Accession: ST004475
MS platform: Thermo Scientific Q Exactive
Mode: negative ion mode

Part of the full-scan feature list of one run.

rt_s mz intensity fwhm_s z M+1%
1119 83.001 4.3e4 12 - -
1120 94.951 5.9e4 7 - -
1121 301.932 3.7e4 79 - -
1122 95.010 5.9e4 7 - -
1123 302.928 6.8e4 88 - -
1123 155.063 6.5e4 8 - -
1126 154.940 6.4e4 16 - -
1126 94.951 5.4e4 16 - -
1128 155.064 4.7e4 6 - -
1128 95.011 4.0e4 6 - -
1131 140.963 6.0e4 16 - -
1131 83.001 4.5e4 15 - -
1135 141.071 5.0e4 4 - -
1135 83.050 3.7e4 4 - -
1138 155.063 5.8e4 27 - -
1140 83.050 3.3e4 14 - -
1142 83.049 4.5e4 28 - -
1152 141.071 7.0e4 17 - -
1154 140.963 6.4e4 3 - -
1156 154.940 5.5e4 31 - -
1156 83.001 4.7e4 30 - -
1156 94.951 4.5e4 35 - -
1157 140.964 7.3e4 16 - -
1158 155.064 4.6e4 13 - -
1161 154.941 4.0e4 6 - -
1163 94.951 3.1e4 6 - -
1164 141.071 7.6e4 12 - -
1169 173.957 3.1e4 10 - -
1175 140.964 8.3e4 10 - -
1176 155.064 3.0e4 7 - -
1186 141.071 7.8e4 6 - -
1186 155.064 3.1e4 12 - -
1190 140.963 8.9e4 17 - -
